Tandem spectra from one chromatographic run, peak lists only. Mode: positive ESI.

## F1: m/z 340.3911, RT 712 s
strong (>30%): 340.3903
medium (5-30%): 295.1931 55.9727 256.2074 175.0694 189.1281 226.1149 186.2171 296.3007 188.0035 201.0489

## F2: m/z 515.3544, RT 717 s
strong (>30%): 515.3524
medium (5-30%): 469.3083 224.9754 90.9756 120.9861 336.7977 513.3481 283.2278 220.0414 473.4016 447.2875 399.8115 158.9647 325.1497 446.8236 315.2155 383.0079 337.8016 236.2402 241.0490 289.1462 513.4295

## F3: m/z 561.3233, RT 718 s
strong (>30%): 561.3237 559.3778 559.5168
medium (5-30%): 90.9762 87.0672 107.9748 355.1461 515.3185 144.0176 542.5215 218.9149 326.7681 190.0484 285.8060 219.0093 259.1214 242.9662 244.9004 307.1572 282.2780 357.2433 298.3411

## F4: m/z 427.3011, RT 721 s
strong (>30%): 427.3019
medium (5-30%): 158.9669 242.8469 361.1686 171.1051 301.0490 423.9901 425.2988 290.9603 425.3466 162.9972 154.9994 226.9530 359.2106 90.9746 179.1223 302.9939 198.8624 256.1156 357.1422 425.2710 158.9944

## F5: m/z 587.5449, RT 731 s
strong (>30%): 587.5468
medium (5-30%): 226.9584 158.9639 585.5286 216.9206 176.0651 554.3651 565.8882 340.1496 136.0506 323.8054 331.1689 553.3235 585.5670 312.0386 321.1425 80.9481 135.0207 362.9187 196.8710 550.3304 453.1840

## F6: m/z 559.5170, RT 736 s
strong (>30%): 559.5147
medium (5-30%): 515.3214 158.9632 226.9520 110.0356 175.0331 320.9550 184.8895 534.3251 287.1552 326.0642 546.7756 551.0230 321.0298 298.0321 557.4926 508.3383 80.9500 130.9684 298.8769 269.8571 218.9280

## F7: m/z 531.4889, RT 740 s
strong (>30%): 531.4879
medium (5-30%): 226.9530 90.9773 158.9663 176.0627 505.6185 319.0358 528.4202 529.4575 296.9051 159.9666 489.4132 160.0345 213.2424 529.3528 231.0541 469.1994 219.1787 316.7987 368.8338 140.9571 381.8037

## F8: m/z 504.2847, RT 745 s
strong (>30%): 504.2827 457.2768 458.2740 117.9570 339.1427 386.0978 438.1826
medium (5-30%): 280.9265 411.2627 459.4991 371.2485 457.3753 176.0694 319.0411 164.0086 197.9745 353.2335 501.3382 316.9815 256.9813 501.3900 501.7522

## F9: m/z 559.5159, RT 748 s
strong (>30%): 559.5179 226.9524 515.3170 247.0644
medium (5-30%): 228.9586 341.2009 126.9752 466.3141 536.8793 497.4977 521.0247 137.1037 140.9688 321.1657 90.9738 140.0451 218.9313 250.0888 158.9673 120.0043 234.9864 269.8706

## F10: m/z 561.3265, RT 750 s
strong (>30%): 559.5192 561.3294 559.3807
medium (5-30%): 226.9544 515.3169 243.9443 493.0267 159.8060 136.9598 230.9850 337.1712 221.0223 233.0834 382.3250 190.0191 242.8463 264.1352 387.1872 415.3148 176.0690 477.2953 558.4410

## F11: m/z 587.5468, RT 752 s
strong (>30%): 587.5483
medium (5-30%): 158.9629 90.9773 298.2855 358.9767 553.8438 143.0433 581.5585 82.9473 247.0541 216.9219 136.0091 226.9562 326.8967 396.9101 200.9477 531.3185 100.0472 190.9039 543.3495 521.2678 148.9273

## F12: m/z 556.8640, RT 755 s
strong (>30%): 553.8490 226.9523 158.9640 216.9205 285.0008 261.1034 90.9891 299.3074 284.9638 256.9603 554.4574 371.2312 322.8603 285.9613 327.2018 554.5059 100.0457 303.8053 164.9272 227.9552 488.8327 539.4206

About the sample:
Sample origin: Mus musculus
Acquired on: maXis
Run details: genotype: specific pathogen free; sex: female; extract: ethanol-water (9:1); method: extraction ethanol-water (9:1); C18 positive ESI; health: healthy
Data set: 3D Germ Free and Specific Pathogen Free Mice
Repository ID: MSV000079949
